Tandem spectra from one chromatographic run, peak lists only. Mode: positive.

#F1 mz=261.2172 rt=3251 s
252.8306 6
244.8180 6
244.1443 56
244.1179 21
243.1642 9
243.1422 100
229.1631 11
216.1227 8
215.0654 6
194.1668 6
152.0248 6
132.8948 6
125.9718 7
124.1080 6
115.0946 11
114.0913 20
75.8974 6
63.9284 6

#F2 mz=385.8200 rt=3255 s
369.2378 5
368.2544 10
368.2173 7
368.0766 100
367.2203 4
367.0912 2
354.2387 2
354.2100 2
353.2070 14
350.0659 12
337.2126 2
323.1974 2
258.1811 2
255.1703 7
241.1547 2
240.1594 2
226.1439 2
175.0027 4

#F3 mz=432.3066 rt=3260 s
420.8845 3
415.0641 8
414.2324 3
414.1502 3
414.0799 100
399.9637 3
397.0536 4
396.0505 20
388.0797 4
387.0905 60
386.0866 6
337.2036 3
333.2036 3
332.1954 3
322.9157 9
320.9191 12
214.9642 2
210.1481 3

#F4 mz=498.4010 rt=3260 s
482.3222 86
482.2870 8
481.3386 100
481.3030 26
454.3472 9
382.2343 6
372.2868 8
372.2497 4
371.2664 3
355.2595 4
355.2219 10
354.2386 32
353.2535 4
337.2126 28
336.2281 7
255.1705 5
244.2023 10
210.1496 3

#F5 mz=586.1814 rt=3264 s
568.3763 13
568.1151 2
567.4079 6
567.3704 16
550.3668 3
549.3642 3
541.1243 100
471.3715 3
471.3175 2
470.3122 5
469.3096 3
468.3068 4
359.2744 1
358.2703 1
355.2229 4
338.2155 1
337.2122 4
201.1016 1

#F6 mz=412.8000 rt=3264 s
404.7842 37
404.2820 43
403.7912 71
395.7795 40
395.2780 100
395.1246 10
394.7863 8
368.0767 38
349.2636 6
341.2528 8
340.7499 21
340.2595 27
337.2122 12
332.2479 10
331.7462 35
228.1595 8
227.1756 9
210.1490 12

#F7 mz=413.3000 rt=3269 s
404.7848 36
404.2817 77
403.7912 100
395.7795 30
395.2779 58
395.1242 11
394.7860 4
368.0765 19
349.2638 4
341.2530 6
340.7497 15
340.2594 21
337.2122 7
332.2478 7
331.7461 17
228.1594 4
227.1754 5
210.1488 7

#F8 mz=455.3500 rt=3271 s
455.3495 100
437.3395 6
436.3363 89
418.3261 8
344.3103 2
337.2317 22
336.2283 8
327.2840 4
326.2802 1
229.1629 1
228.1595 1
227.1949 7
226.1915 7
211.1522 5
210.1683 22
210.1490 6
209.1650 23
182.1540 1

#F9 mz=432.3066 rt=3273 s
415.3070 24
415.0813 100
397.2331 19
397.0533 22
388.0921 62
336.2282 35
334.2123 17
322.9159 54
320.9191 81
256.1542 52
255.1704 78
238.1439 13
237.1599 34
224.1282 41
223.1440 12
210.9496 11
209.1647 14
207.1494 11

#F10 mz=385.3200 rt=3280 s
368.2540 21
368.2178 11
368.0765 100
367.2404 6
367.2207 20
367.0924 10
357.0591 5
354.2382 5
353.2070 56
350.2073 4
335.1967 5
258.1810 9
254.1753 8
241.1546 8
240.1594 9
226.1438 8
210.0788 5
175.0025 16

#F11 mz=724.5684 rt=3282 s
708.4525 11
707.4677 100
697.5222 5
689.4580 17
681.4899 13
680.4554 7
680.0996 4
663.4761 4
617.1727 5
608.4017 11
597.4358 4
594.3878 5
581.3908 10
580.4077 11
563.3816 6
525.1250 7
498.3669 6
337.2111 10

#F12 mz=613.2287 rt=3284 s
596.4023 47
595.4098 100
595.3649 31
594.4179 89
594.3939 87
581.3904 25
568.1711 50
568.1100 23
563.3815 17
505.1030 18
481.3387 28
470.3706 27
468.3053 17
369.2381 21
368.0770 21
355.2227 32
354.2387 18
337.2120 54

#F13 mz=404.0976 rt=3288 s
395.7793 16
395.2775 76
394.7870 7
386.2368 24
386.0843 28
386.0683 30
385.2336 7
385.0815 9
372.2469 38
371.2445 100
370.2423 12
369.2386 6
359.0594 6
340.2200 5
339.2184 14
338.2150 5
337.2123 9
331.7462 13

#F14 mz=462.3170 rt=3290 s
454.3197 22
453.8162 48
453.3257 23
453.3005 13
452.8103 29
444.1075 100
417.1882 8
404.7840 9
404.2991 14
404.2772 11
403.7914 25
402.4629 6
398.7999 11
395.2775 24
372.2808 8
364.3268 6
337.2080 8
335.2361 17

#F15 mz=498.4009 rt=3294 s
482.3229 49
482.2890 11
481.3400 100
481.3049 26
481.1060 6
471.3527 3
454.3483 12
454.2922 4
453.3451 3
412.2441 7
382.2350 7
372.2872 6
371.2672 5
355.2242 11
354.2402 14
337.2136 15
302.2086 9
255.1712 5

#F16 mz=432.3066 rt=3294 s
415.0636 9
414.2246 3
414.0796 100
397.0532 6
396.0507 22
388.0801 6
387.0906 97
386.0862 10
374.2286 3
333.2017 4
332.1965 5
322.9159 10
320.9189 12
317.2298 3
279.1717 3
211.1529 3
210.9492 4
154.9843 3

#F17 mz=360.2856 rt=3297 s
343.2133 14
343.1876 8
342.2638 13
342.2115 100
342.0747 9
325.2009 9
324.2007 13
297.2063 15
297.1689 10
280.9675 7
279.1955 12
243.1424 10
242.1387 8
229.1260 7
228.1230 6
199.1525 8
185.0834 7
175.0025 31

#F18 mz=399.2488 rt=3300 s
391.2895 7
390.7870 36
390.2852 12
383.2378 26
383.1965 9
382.2702 15
382.2336 100
355.2231 30
354.2389 16
348.2430 11
347.7409 5
338.2156 9
337.2121 33
334.7469 8
334.2450 36
333.7432 19
255.1703 6
214.1438 5

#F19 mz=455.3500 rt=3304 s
455.3495 100
437.3393 7
436.3361 92
418.3260 8
344.3103 2
337.2316 22
336.2283 8
327.2838 4
326.2805 1
309.2733 1
229.1629 1
228.1594 2
227.1948 7
226.1914 8
211.1522 5
210.1683 22
210.1489 6
209.1649 23

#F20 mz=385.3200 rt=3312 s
376.2692 7
368.2543 28
368.2180 13
368.0766 100
367.2717 6
367.2381 8
367.2196 16
367.0922 11
362.7703 7
354.2390 6
353.2071 59
350.0661 5
258.1812 12
241.1548 11
240.1595 7
226.1436 8
210.0786 6
175.0027 18

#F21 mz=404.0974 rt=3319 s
395.7800 5
395.2774 36
394.7872 5
386.2352 7
386.0846 100
385.0813 7
372.2470 28
371.2444 39
370.2407 6
369.2395 3
340.2596 3
340.2209 5
339.7433 4
339.2172 5
338.7359 2
337.2099 4
331.7446 6
227.1758 2

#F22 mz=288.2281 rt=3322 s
271.1649 8
270.2078 5
270.1932 6
270.1702 100
270.1534 17
270.1124 4
256.1739 10
256.1541 14
243.1706 6
243.1422 31
238.1440 4
225.1600 6
225.1484 4
199.1520 6
178.0709 13
136.0059 4
115.0947 6
114.0914 9

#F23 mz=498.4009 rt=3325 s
482.3482 13
482.3223 32
482.2874 8
481.3401 100
481.3039 37
481.1055 4
454.3487 12
412.2455 9
382.2351 10
372.2879 7
372.2514 5
371.2670 5
355.2601 7
355.2241 18
354.2398 16
337.2133 22
302.2083 9
255.1709 6

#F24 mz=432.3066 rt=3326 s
428.9488 2
415.0655 8
414.0797 96
397.0533 3
396.0504 25
388.0804 5
387.1812 5
387.0905 100
386.0871 10
369.2329 2
351.2170 3
322.9169 7
321.9252 2
320.9196 9
297.8929 2
275.2984 2
254.1362 2
214.7703 2

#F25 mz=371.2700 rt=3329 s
362.2678 2
361.7661 5
361.2646 6
354.2386 100
353.2553 6
353.2071 1
352.0721 1
339.2184 5
338.2157 7
337.2122 35
336.2282 10
244.2021 13
227.1755 4
210.1488 2

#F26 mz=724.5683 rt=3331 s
708.4884 6
707.5084 100
697.5225 9
689.4609 7
681.4906 7
671.0656 8
617.1770 7
608.3998 12
581.3907 17
580.4080 11
563.3788 9
525.1239 8
524.1161 6
481.3369 13
471.3548 12
453.3426 5
371.3023 8
337.2111 10

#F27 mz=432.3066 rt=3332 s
416.2909 10
415.3068 30
415.0791 74
397.0538 49
388.0918 100
387.0918 12
350.2068 12
336.2282 48
334.2123 22
322.9158 61
320.9192 99
318.9230 17
256.1541 12
255.1703 11
237.1592 14
210.9500 14
210.1484 13
209.1649 17

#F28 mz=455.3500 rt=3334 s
455.3495 100
437.3395 6
436.3362 88
418.3260 8
344.3104 2
337.2317 22
336.2284 8
327.2838 4
326.2805 1
229.1628 1
228.1595 2
227.1949 7
226.1915 7
211.1522 5
210.1683 21
210.1489 6
209.1649 22
182.1540 1

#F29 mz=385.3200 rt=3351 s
376.2599 9
375.7599 24
368.2542 27
368.2177 13
368.0766 100
367.2397 6
367.2200 15
367.0924 12
362.7703 9
354.2386 6
353.2070 50
313.0968 5
258.1812 9
255.1706 7
241.1547 10
240.1598 7
226.1438 6
175.0026 20

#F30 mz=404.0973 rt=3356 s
404.0923 2
395.7794 5
395.2773 22
394.7862 7
386.2783 2
386.2327 3
386.0848 100
385.0820 11
372.2470 36
371.2444 46
370.2421 8
369.2389 3
340.2211 5
339.2183 7
338.7374 3
338.2160 3
337.2107 3
331.7462 5

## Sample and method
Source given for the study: environmental samples
Instrument: LTQ Orbitrap Velos Pro
Sample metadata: microcosm type: abiotic; health: hydraulic fracturing impacted; time: day 0; setting: Laurel stream; treatment: DBNPA biocide; material: stream water
Study: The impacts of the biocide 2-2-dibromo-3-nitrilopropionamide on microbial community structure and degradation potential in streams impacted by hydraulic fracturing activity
